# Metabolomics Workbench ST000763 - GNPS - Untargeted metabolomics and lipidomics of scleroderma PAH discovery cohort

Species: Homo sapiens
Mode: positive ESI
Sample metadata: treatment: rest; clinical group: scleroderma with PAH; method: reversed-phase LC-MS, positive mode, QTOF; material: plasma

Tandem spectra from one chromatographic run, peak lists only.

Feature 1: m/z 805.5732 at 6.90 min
pic 184.073 / 103; pic 185.076 / 21
pic 502.326 / 30; pic 506.360 / 28
pic 603.538 / 83; pic 622.501 / 18
pic 622.547 / 53; pic 663.443 / 24
pic 718.570 / 54; pic 745.504 / 14
pic 746.533 / 119; pic 746.602 / 45
pic 747.603 / 220; pic 774.596 / 22
pic 786.584 / 16; pic 787.653 / 12
pic 802.608 / 19; pic 805.583 / 1000

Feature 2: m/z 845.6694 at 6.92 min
pic 184.073 / 110; pic 185.076 / 14
pic 603.536 / 12; pic 744.583 / 43
pic 758.573 / 22; pic 786.596 / 74
pic 787.603 / 1000

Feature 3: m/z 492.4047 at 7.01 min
pic 60.082 / 24; pic 100.108 / 17
pic 101.110 / 63; pic 102.129 / 1000
pic 149.021 / 35; pic 167.036 / 17
pic 251.050 / 124; pic 307.109 / 175
pic 363.172 / 450; pic 409.161 / 79
pic 409.204 / 73; pic 411.098 / 62
pic 419.214 / 116; pic 419.233 / 154
pic 431.375 / 78; pic 457.175 / 31
pic 475.301 / 683; pic 492.405 / 502

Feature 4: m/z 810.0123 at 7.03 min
pic 124.999 / 38; pic 184.073 / 1000
pic 526.324 / 22; pic 604.545 / 25
pic 625.512 / 30; pic 626.522 / 144
pic 722.545 / 23; pic 750.505 / 196
pic 751.509 / 26; pic 760.624 / 39
pic 775.507 / 32; pic 781.615 / 49
pic 782.646 / 28; pic 783.617 / 29
pic 784.588 / 90; pic 785.590 / 36
pic 786.607 / 51; pic 808.027 / 36

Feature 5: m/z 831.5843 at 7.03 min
pic 184.073 / 327; pic 185.075 / 45
pic 506.349 / 63; pic 528.342 / 76
pic 563.333 / 34; pic 612.554 / 42
pic 648.572 / 146; pic 689.440 / 45
pic 744.576 / 95; pic 744.599 / 94
pic 758.542 / 27; pic 758.573 / 35
pic 772.538 / 95; pic 772.572 / 94
pic 772.612 / 52; pic 773.622 / 1000
pic 791.493 / 36; pic 812.597 / 44

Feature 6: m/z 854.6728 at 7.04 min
pic 184.073 / 110; pic 795.606 / 62
pic 796.615 / 1000

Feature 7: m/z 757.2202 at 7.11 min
pic 184.072 / 1000; pic 574.534 / 262
pic 575.529 / 131; pic 615.553 / 474
pic 616.577 / 203

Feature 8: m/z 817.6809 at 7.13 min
pic 184.073 / 307; pic 465.341 / 25
pic 757.506 / 6; pic 758.519 / 37
pic 759.636 / 634; pic 761.590 / 33
pic 799.666 / 30; pic 815.101 / 8
pic 817.678 / 1000

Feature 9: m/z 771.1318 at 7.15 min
pic 125.001 / 33; pic 184.074 / 1000
pic 185.077 / 66; pic 407.303 / 25
pic 502.328 / 56; pic 629.551 / 306
pic 630.552 / 534; pic 722.573 / 33
pic 759.629 / 60; pic 760.650 / 42
pic 762.573 / 54; pic 762.599 / 61

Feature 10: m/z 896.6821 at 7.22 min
pic 184.072 / 106; pic 753.554 / 12
pic 811.631 / 11; pic 811.666 / 13
pic 813.622 / 12; pic 838.623 / 1000

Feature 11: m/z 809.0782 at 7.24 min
pic 146.980 / 38; pic 184.073 / 195
pic 580.541 / 164; pic 605.541 / 58
pic 624.566 / 390; pic 625.505 / 47
pic 625.574 / 901; pic 626.573 / 82
pic 627.526 / 200; pic 667.569 / 48
pic 720.554 / 42; pic 748.527 / 76
pic 748.557 / 327; pic 749.563 / 1000
pic 751.529 / 189; pic 774.585 / 61
pic 784.567 / 87; pic 785.644 / 109

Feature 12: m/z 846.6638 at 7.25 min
pic 184.073 / 155; pic 788.617 / 1000

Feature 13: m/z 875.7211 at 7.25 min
pic 184.072 / 103; pic 788.615 / 1000

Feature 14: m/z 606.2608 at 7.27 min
pic 215.142 / 168; pic 216.146 / 143
pic 223.051 / 406; pic 224.054 / 216
pic 241.061 / 120; pic 244.178 / 90
pic 271.206 / 331; pic 272.209 / 456
pic 279.114 / 1000; pic 280.118 / 865
pic 297.125 / 183; pic 298.128 / 150
pic 335.177 / 681; pic 336.181 / 876
pic 343.086 / 144; pic 344.088 / 128
pic 494.194 / 219; pic 550.255 / 373

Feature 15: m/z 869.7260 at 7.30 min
pic 184.072 / 184; pic 793.654 / 11
pic 811.666 / 1000; pic 813.621 / 78

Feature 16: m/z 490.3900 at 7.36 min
pic 83.087 / 56; pic 100.113 / 742
pic 391.286 / 86; pic 490.395 / 1000

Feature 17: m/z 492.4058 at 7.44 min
pic 60.083 / 48; pic 88.111 / 28
pic 100.112 / 36; pic 101.110 / 67
pic 102.128 / 1000; pic 149.026 / 20
pic 251.046 / 50; pic 251.058 / 26
pic 307.101 / 35; pic 307.118 / 17
pic 363.169 / 135; pic 411.087 / 70
pic 419.235 / 80; pic 419.248 / 27
pic 475.185 / 22; pic 475.296 / 282
pic 475.463 / 14; pic 492.405 / 584

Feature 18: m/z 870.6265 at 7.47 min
pic 184.071 / 51; pic 185.076 / 8
pic 687.561 / 42; pic 765.648 / 8
pic 783.567 / 7; pic 785.629 / 7
pic 807.520 / 5; pic 810.454 / 7
pic 810.555 / 11; pic 811.560 / 122
pic 811.663 / 6; pic 812.547 / 6
pic 812.620 / 294; pic 812.665 / 113
pic 814.606 / 5; pic 821.646 / 10
pic 870.629 / 1000

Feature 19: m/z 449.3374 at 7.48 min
pic 59.063 / 852; pic 86.100 / 12
pic 162.946 / 48; pic 222.020 / 9
pic 262.251 / 41; pic 380.766 / 9
pic 410.305 / 74; pic 419.310 / 417
pic 419.814 / 29; pic 420.331 / 10
pic 449.339 / 1000

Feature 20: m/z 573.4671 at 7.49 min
pic 59.063 / 210; pic 299.258 / 27
pic 300.254 / 36; pic 313.277 / 9
pic 314.270 / 9; pic 412.346 / 11
pic 538.468 / 36; pic 538.499 / 146
pic 550.619 / 61; pic 573.464 / 1000

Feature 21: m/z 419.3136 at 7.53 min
pic 71.089 / 22; pic 85.101 / 12
pic 86.100 / 12; pic 88.110 / 34
pic 118.916 / 59; pic 121.104 / 19
pic 149.022 / 137; pic 162.946 / 102
pic 167.038 / 11; pic 222.022 / 58
pic 262.250 / 75; pic 275.157 / 21
pic 293.203 / 30; pic 336.159 / 47
pic 336.198 / 47; pic 410.306 / 188
pic 410.336 / 26; pic 419.310 / 1000

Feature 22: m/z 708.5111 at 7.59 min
pic 88.112 / 8; pic 439.196 / 20
pic 495.269 / 148; pic 551.326 / 206
pic 567.555 / 10; pic 567.574 / 7
pic 593.553 / 17; pic 607.391 / 280
pic 663.450 / 561; pic 667.219 / 25
pic 667.244 / 28; pic 691.459 / 6
pic 691.492 / 6; pic 706.240 / 10
pic 708.511 / 1000

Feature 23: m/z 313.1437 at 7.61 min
pic 91.055 / 823; pic 121.027 / 52
pic 149.022 / 1000; pic 205.079 / 182
pic 205.096 / 45; pic 227.132 / 24
pic 239.066 / 49; pic 253.156 / 76

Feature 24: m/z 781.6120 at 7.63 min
pic 184.076 / 44; pic 294.314 / 42
pic 307.300 / 100; pic 308.306 / 48
pic 389.306 / 713; pic 390.308 / 1000
pic 392.294 / 324; pic 393.297 / 339
pic 466.314 / 39; pic 512.323 / 53
pic 513.319 / 70; pic 598.492 / 67
pic 640.547 / 84; pic 640.579 / 382
pic 763.599 / 43

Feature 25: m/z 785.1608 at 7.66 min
pic 124.998 / 53; pic 184.071 / 1000
pic 622.645 / 29; pic 642.571 / 120
pic 760.557 / 33; pic 760.589 / 98
pic 781.552 / 99; pic 782.541 / 132
pic 782.584 / 66

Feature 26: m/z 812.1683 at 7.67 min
pic 184.073 / 679; pic 185.076 / 36
pic 626.585 / 153; pic 627.588 / 112
pic 628.590 / 124; pic 652.596 / 129
pic 653.606 / 69; pic 750.575 / 232
pic 751.581 / 188; pic 752.582 / 159
pic 753.596 / 27; pic 776.589 / 164
pic 777.592 / 170; pic 787.668 / 751
pic 788.670 / 763; pic 809.647 / 1000
pic 810.654 / 910; pic 812.162 / 580

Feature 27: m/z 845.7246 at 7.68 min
pic 184.073 / 169; pic 787.595 / 14
pic 787.666 / 1000; pic 845.717 / 211

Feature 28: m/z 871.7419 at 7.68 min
pic 184.073 / 157; pic 811.656 / 13
pic 813.682 / 1000; pic 871.734 / 170

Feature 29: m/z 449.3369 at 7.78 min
pic 59.063 / 606; pic 59.090 / 10
pic 262.254 / 15; pic 362.214 / 12
pic 410.313 / 6; pic 410.325 / 19
pic 419.335 / 32; pic 419.350 / 13
pic 419.825 / 38; pic 428.807 / 19
pic 449.339 / 1000

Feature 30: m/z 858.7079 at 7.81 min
pic 184.072 / 213; pic 185.079 / 16
pic 630.613 / 26; pic 717.614 / 64
pic 755.555 / 33; pic 763.510 / 13
pic 771.628 / 26; pic 793.511 / 16
pic 793.562 / 13; pic 799.559 / 23
pic 800.651 / 1000; pic 814.684 / 23
pic 823.592 / 27; pic 823.659 / 16
pic 828.590 / 11; pic 828.683 / 14
pic 835.663 / 30; pic 839.702 / 23

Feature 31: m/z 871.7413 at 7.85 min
pic 88.114 / 10; pic 184.072 / 165
pic 586.588 / 12; pic 604.599 / 22
pic 766.653 / 62; pic 784.591 / 19
pic 784.661 / 25; pic 795.666 / 17
pic 811.659 / 40; pic 812.569 / 15
pic 813.680 / 1000; pic 871.745 / 425

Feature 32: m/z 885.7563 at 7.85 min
pic 184.072 / 124; pic 464.348 / 11
pic 605.608 / 16; pic 606.612 / 12
pic 766.585 / 12; pic 766.637 / 11
pic 768.658 / 49; pic 784.574 / 11
pic 786.669 / 28; pic 802.685 / 12
pic 824.680 / 15; pic 825.669 / 107
pic 826.599 / 11; pic 826.675 / 21
pic 827.687 / 1000

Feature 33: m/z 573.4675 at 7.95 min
pic 59.062 / 236; pic 429.367 / 26
pic 556.421 / 98; pic 573.468 / 1000

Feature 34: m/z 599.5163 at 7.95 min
pic 59.064 / 108; pic 209.072 / 25
pic 314.282 / 28; pic 564.491 / 37
pic 564.513 / 37; pic 599.515 / 1000

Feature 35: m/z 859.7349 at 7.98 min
pic 184.073 / 295; pic 616.594 / 28
pic 634.615 / 16; pic 640.590 / 32
pic 643.525 / 56; pic 676.532 / 31
pic 755.557 / 17; pic 758.571 / 88
pic 759.558 / 21; pic 764.588 / 73
pic 796.658 / 46; pic 799.510 / 25
pic 799.607 / 59; pic 801.685 / 1000
pic 823.645 / 24; pic 823.680 / 54
pic 829.636 / 29; pic 842.594 / 18

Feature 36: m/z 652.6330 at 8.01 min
pic 59.063 / 77; pic 286.266 / 23
pic 339.275 / 46; pic 355.286 / 113
pic 355.322 / 20; pic 379.287 / 60
pic 435.341 / 22; pic 547.475 / 17
pic 575.498 / 64; pic 576.544 / 17
pic 603.566 / 39; pic 617.511 / 20
pic 617.545 / 135; pic 634.606 / 107
pic 635.539 / 18; pic 635.630 / 27
pic 643.537 / 144; pic 652.629 / 1000

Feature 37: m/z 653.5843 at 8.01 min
pic 59.063 / 1000; pic 88.113 / 310
pic 355.275 / 36; pic 356.286 / 201
pic 356.302 / 274; pic 379.285 / 113
pic 380.286 / 377; pic 408.318 / 156
pic 436.348 / 81; pic 548.475 / 181
pic 576.565 / 93; pic 618.555 / 501
pic 618.577 / 144; pic 618.628 / 96
pic 635.592 / 341; pic 635.618 / 237
pic 635.640 / 146; pic 636.630 / 49

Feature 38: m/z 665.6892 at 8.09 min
pic 88.113 / 59; pic 262.254 / 49
pic 264.270 / 16; pic 337.274 / 96
pic 338.279 / 85; pic 339.289 / 213
pic 340.292 / 218; pic 365.305 / 186
pic 366.310 / 210; pic 367.320 / 79
pic 368.323 / 106; pic 584.574 / 17
pic 602.589 / 246; pic 620.594 / 90
pic 630.552 / 1000; pic 647.618 / 38
pic 648.561 / 334; pic 665.689 / 137

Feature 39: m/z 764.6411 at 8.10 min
pic 102.128 / 35; pic 184.073 / 24
pic 306.279 / 65; pic 340.284 / 12
pic 361.276 / 45; pic 413.267 / 10
pic 465.355 / 24; pic 467.373 / 191
pic 491.373 / 323; pic 493.386 / 36
pic 575.499 / 226; pic 579.536 / 649
pic 579.576 / 17; pic 623.504 / 19
pic 705.492 / 14; pic 747.514 / 10
pic 747.609 / 18; pic 764.635 / 1000

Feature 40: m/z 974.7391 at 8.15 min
pic 264.267 / 63; pic 282.282 / 41
pic 614.628 / 110; pic 632.630 / 472
pic 650.656 / 113; pic 794.692 / 46
pic 797.700 / 151; pic 815.693 / 225
pic 837.637 / 55; pic 837.698 / 47
pic 913.664 / 178; pic 914.602 / 27
pic 914.638 / 100; pic 914.677 / 557
pic 956.681 / 25; pic 956.748 / 477
pic 956.797 / 31; pic 974.751 / 1000

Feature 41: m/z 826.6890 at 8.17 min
pic 184.073 / 252; pic 654.617 / 109
pic 778.607 / 263; pic 797.691 / 10
pic 815.700 / 1000; pic 816.704 / 47

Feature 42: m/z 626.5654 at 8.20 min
pic 313.273 / 40; pic 325.274 / 44
pic 327.291 / 235; pic 339.290 / 234
pic 341.306 / 48; pic 353.307 / 24
pic 591.535 / 1000; pic 609.519 / 10
pic 609.546 / 45; pic 626.573 / 421

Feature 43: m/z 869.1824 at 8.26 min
pic 184.074 / 36; pic 654.618 / 106
pic 717.624 / 79; pic 778.600 / 215
pic 782.553 / 80; pic 809.646 / 118
pic 810.594 / 59; pic 811.573 / 59
pic 836.649 / 51; pic 836.690 / 43
pic 837.679 / 1000; pic 838.698 / 63
pic 839.160 / 43; pic 841.565 / 60
pic 841.602 / 186; pic 861.704 / 26
pic 863.732 / 52; pic 869.182 / 511

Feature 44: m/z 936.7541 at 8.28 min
pic 184.074 / 69; pic 668.637 / 25
pic 792.625 / 68; pic 835.679 / 26
pic 851.700 / 374; pic 878.700 / 1000
pic 906.667 / 12

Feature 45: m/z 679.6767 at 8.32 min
pic 88.113 / 48; pic 250.253 / 29
pic 262.252 / 239; pic 280.262 / 31
pic 455.180 / 29; pic 511.241 / 158
pic 567.303 / 70; pic 581.538 / 18
pic 586.587 / 18; pic 598.592 / 80
pic 616.599 / 1000; pic 621.455 / 33
pic 623.368 / 72; pic 634.611 / 358
pic 643.620 / 25; pic 644.560 / 19
pic 661.630 / 80; pic 679.686 / 293

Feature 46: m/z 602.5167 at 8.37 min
pic 88.113 / 431; pic 133.086 / 6
pic 602.517 / 1000

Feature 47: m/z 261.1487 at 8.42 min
pic 71.954 / 124; pic 88.111 / 55
pic 98.977 / 1000; pic 99.983 / 466
pic 140.004 / 379; pic 141.004 / 207
pic 141.041 / 205; pic 141.054 / 69
pic 159.000 / 110; pic 159.032 / 611
pic 160.033 / 582; pic 177.078 / 116
pic 200.060 / 82; pic 201.028 / 372
pic 201.068 / 372; pic 201.100 / 165
pic 219.132 / 86

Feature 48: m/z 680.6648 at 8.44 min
pic 59.063 / 135; pic 264.273 / 8
pic 369.352 / 8; pic 381.302 / 18
pic 383.317 / 11; pic 491.411 / 5
pic 495.268 / 25; pic 551.329 / 19
pic 575.507 / 8; pic 604.601 / 38
pic 607.376 / 10; pic 607.398 / 18
pic 622.603 / 7; pic 645.563 / 6
pic 662.648 / 8; pic 663.452 / 100
pic 670.615 / 14; pic 680.665 / 1000

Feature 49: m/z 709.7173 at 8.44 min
pic 88.114 / 315; pic 236.236 / 10
pic 264.270 / 27; pic 586.588 / 13
pic 604.602 / 189; pic 622.462 / 13
pic 622.612 / 66; pic 632.625 / 6
pic 709.718 / 1000

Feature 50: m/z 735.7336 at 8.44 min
pic 88.114 / 329; pic 264.270 / 31
pic 612.612 / 19; pic 630.615 / 204
pic 648.629 / 83; pic 735.733 / 1000

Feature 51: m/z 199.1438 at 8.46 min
pic 57.939 / 60; pic 85.942 / 88
pic 97.039 / 47; pic 98.962 / 47
pic 98.974 / 124; pic 115.048 / 34
pic 115.085 / 51; pic 116.953 / 51
pic 157.095 / 274; pic 157.104 / 77
pic 157.974 / 350; pic 171.095 / 21
pic 199.141 / 1000

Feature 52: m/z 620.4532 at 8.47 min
pic 151.070 / 57; pic 151.079 / 146
pic 165.088 / 62; pic 172.114 / 63
pic 177.088 / 80; pic 191.107 / 50
pic 204.091 / 78; pic 205.121 / 267
pic 415.357 / 1000; pic 415.383 / 49
pic 416.381 / 99; pic 525.213 / 83
pic 537.248 / 56; pic 537.281 / 140
pic 555.269 / 284; pic 585.575 / 88
pic 603.392 / 297; pic 603.448 / 59

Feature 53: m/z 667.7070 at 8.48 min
pic 88.113 / 21; pic 236.236 / 89
pic 339.288 / 191; pic 340.293 / 157
pic 341.304 / 29; pic 342.308 / 27
pic 366.311 / 37; pic 367.321 / 180
pic 368.324 / 195; pic 574.604 / 19
pic 586.590 / 34; pic 604.600 / 359
pic 622.610 / 201; pic 631.555 / 18
pic 632.567 / 1000; pic 649.635 / 62
pic 650.578 / 114; pic 667.704 / 37

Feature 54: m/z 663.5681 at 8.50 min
pic 88.115 / 80; pic 259.246 / 61
pic 277.218 / 63; pic 278.280 / 113
pic 279.289 / 81; pic 295.220 / 84
pic 369.351 / 848; pic 439.202 / 118
pic 495.264 / 300; pic 551.325 / 373
pic 562.413 / 104; pic 576.414 / 193
pic 607.384 / 462; pic 627.633 / 76
pic 645.551 / 77; pic 645.636 / 688
pic 646.612 / 63; pic 663.566 / 1000

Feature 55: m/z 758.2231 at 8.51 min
pic 147.065 / 18; pic 184.074 / 30
pic 207.030 / 12; pic 221.083 / 29
pic 281.051 / 175; pic 295.106 / 12
pic 324.991 / 5; pic 326.967 / 17
pic 341.015 / 70; pic 355.069 / 48
pic 400.986 / 6; pic 415.036 / 45
pic 429.087 / 82; pic 503.107 / 120
pic 741.197 / 8; pic 758.221 / 1000

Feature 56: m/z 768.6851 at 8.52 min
pic 88.113 / 160; pic 184.072 / 104
pic 282.278 / 227; pic 308.299 / 14
pic 310.320 / 25; pic 361.274 / 15
pic 363.294 / 29; pic 369.352 / 12
pic 389.305 / 202; pic 494.406 / 18
pic 495.407 / 18; pic 579.520 / 22
pic 627.542 / 90; pic 654.657 / 21
pic 686.553 / 16; pic 706.630 / 11
pic 710.564 / 48; pic 768.684 / 1000

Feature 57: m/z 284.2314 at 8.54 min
pic 84.082 / 109; pic 88.114 / 1000
pic 127.087 / 107; pic 141.105 / 91
pic 142.086 / 127; pic 154.088 / 88
pic 159.140 / 60; pic 163.028 / 61
pic 171.027 / 62; pic 199.157 / 67
pic 199.182 / 147; pic 201.164 / 244
pic 225.124 / 142; pic 239.153 / 82
pic 242.139 / 101; pic 249.184 / 56
pic 266.181 / 58; pic 284.235 / 742

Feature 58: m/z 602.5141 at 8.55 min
pic 88.113 / 326; pic 416.234 / 43
pic 602.514 / 1000

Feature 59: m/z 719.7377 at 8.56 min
pic 88.113 / 317; pic 282.283 / 8
pic 339.290 / 8; pic 340.295 / 7
pic 614.623 / 16; pic 618.620 / 23
pic 632.632 / 109; pic 656.628 / 6
pic 674.649 / 7; pic 719.737 / 1000

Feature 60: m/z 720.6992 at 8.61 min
pic 59.062 / 61; pic 88.113 / 108
pic 89.115 / 21; pic 184.072 / 31
pic 313.144 / 17; pic 369.345 / 29
pic 391.284 / 10; pic 579.536 / 191
pic 605.555 / 36; pic 618.615 / 11
pic 619.622 / 75; pic 633.636 / 27
pic 644.629 / 34; pic 660.619 / 16
pic 690.613 / 17; pic 703.501 / 11
pic 703.578 / 8; pic 720.694 / 1000

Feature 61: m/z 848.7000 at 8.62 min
pic 184.072 / 77; pic 185.074 / 14
pic 458.469 / 14; pic 575.498 / 36
pic 577.527 / 12; pic 684.642 / 22
pic 723.341 / 22; pic 723.355 / 13
pic 727.559 / 14; pic 753.399 / 41
pic 761.580 / 60; pic 771.567 / 14
pic 788.517 / 19; pic 788.566 / 19
pic 788.594 / 26; pic 788.619 / 16
pic 831.581 / 14; pic 848.688 / 1000

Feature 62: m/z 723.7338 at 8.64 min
pic 88.114 / 427; pic 264.269 / 40
pic 282.281 / 9; pic 369.353 / 15
pic 370.355 / 22; pic 600.609 / 19
pic 618.617 / 256; pic 636.627 / 108
pic 723.732 / 1000

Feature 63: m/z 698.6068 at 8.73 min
pic 135.116 / 16; pic 147.117 / 23
pic 161.132 / 27; pic 243.211 / 18
pic 287.271 / 15; pic 294.214 / 24
pic 295.222 / 30; pic 312.227 / 24
pic 313.233 / 20; pic 367.334 / 21
pic 369.352 / 1000; pic 370.355 / 196
pic 371.358 / 141; pic 563.479 / 17
pic 645.563 / 41; pic 663.571 / 84
pic 681.575 / 77; pic 698.615 / 777

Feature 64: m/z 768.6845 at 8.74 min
pic 88.113 / 109; pic 89.117 / 10
pic 184.074 / 23; pic 310.312 / 12
pic 361.268 / 8; pic 467.374 / 101
pic 495.405 / 88; pic 579.535 / 88
pic 627.505 / 5; pic 627.537 / 23
pic 686.642 / 21; pic 709.515 / 8
pic 750.597 / 11; pic 766.231 / 11
pic 768.679 / 1000

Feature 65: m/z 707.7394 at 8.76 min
pic 88.113 / 374; pic 184.071 / 5
pic 262.257 / 7; pic 266.284 / 8
pic 602.621 / 25; pic 620.633 / 119
pic 644.632 / 26; pic 662.642 / 20
pic 672.590 / 6; pic 705.513 / 9
pic 707.738 / 1000

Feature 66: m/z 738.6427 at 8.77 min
pic 59.063 / 223; pic 88.112 / 1000
pic 89.117 / 148; pic 278.287 / 99
pic 363.304 / 87; pic 580.538 / 307
pic 621.633 / 168; pic 632.646 / 75
pic 633.636 / 533; pic 639.642 / 246
pic 651.651 / 330; pic 656.648 / 61
pic 672.637 / 75; pic 685.560 / 85
pic 694.590 / 158; pic 703.574 / 384
pic 720.647 / 91; pic 721.582 / 194

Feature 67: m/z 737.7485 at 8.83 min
pic 88.113 / 360; pic 264.269 / 40
pic 282.280 / 5; pic 579.531 / 12
pic 614.623 / 18; pic 620.629 / 6
pic 632.633 / 245; pic 638.644 / 13
pic 650.642 / 100; pic 702.577 / 14
pic 735.393 / 7; pic 737.748 / 1000

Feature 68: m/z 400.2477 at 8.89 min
pic 59.063 / 22; pic 74.097 / 25
pic 88.113 / 1000; pic 121.065 / 32
pic 129.071 / 25; pic 133.081 / 25
pic 133.093 / 25; pic 271.145 / 65
pic 271.162 / 71; pic 323.268 / 13
pic 365.233 / 55; pic 383.233 / 28
pic 383.265 / 28; pic 383.282 / 134
pic 400.243 / 443

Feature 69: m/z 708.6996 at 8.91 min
pic 59.063 / 131; pic 264.268 / 9
pic 409.331 / 21; pic 411.345 / 38
pic 435.345 / 33; pic 437.361 / 10
pic 463.374 / 5; pic 521.459 / 8
pic 549.488 / 16; pic 575.501 / 23
pic 603.537 / 9; pic 632.630 / 37
pic 650.643 / 8; pic 706.427 / 6
pic 708.695 / 1000

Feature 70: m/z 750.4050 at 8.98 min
pic 88.112 / 17; pic 693.344 / 14
pic 709.378 / 1000; pic 750.405 / 153

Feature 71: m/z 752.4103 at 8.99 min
pic 88.113 / 110; pic 89.117 / 15
pic 635.658 / 11; pic 646.649 / 15
pic 647.651 / 72; pic 653.663 / 39
pic 665.654 / 44; pic 708.616 / 11
pic 710.382 / 22; pic 711.375 / 1000
pic 752.407 / 174

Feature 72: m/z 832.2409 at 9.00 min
pic 184.072 / 74; pic 221.085 / 41
pic 267.000 / 9; pic 281.050 / 55
pic 295.100 / 9; pic 341.018 / 21
pic 355.068 / 193; pic 400.980 / 8
pic 415.028 / 23; pic 429.086 / 34
pic 503.108 / 30; pic 575.501 / 13
pic 577.137 / 12; pic 600.500 / 8
pic 649.512 / 13; pic 772.612 / 32
pic 773.540 / 11; pic 832.235 / 1000

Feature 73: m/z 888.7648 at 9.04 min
pic 259.209 / 10; pic 261.220 / 20
pic 523.450 / 12; pic 571.468 / 32
pic 573.487 / 61; pic 575.503 / 108
pic 589.479 / 17; pic 590.484 / 13
pic 591.490 / 26; pic 597.486 / 125
pic 599.500 / 21; pic 601.509 / 26
pic 787.600 / 17; pic 835.712 / 39
pic 853.724 / 1000; pic 871.740 / 14
pic 888.758 / 591

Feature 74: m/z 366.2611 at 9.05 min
pic 88.113 / 651; pic 127.089 / 10
pic 181.071 / 12; pic 183.110 / 12
pic 201.045 / 123; pic 223.077 / 14
pic 223.109 / 43; pic 264.138 / 15
pic 264.171 / 20; pic 279.094 / 1000
pic 281.203 / 15; pic 282.175 / 64
pic 283.225 / 31; pic 324.166 / 22
pic 331.256 / 39; pic 349.298 / 23
pic 349.317 / 17; pic 366.262 / 239
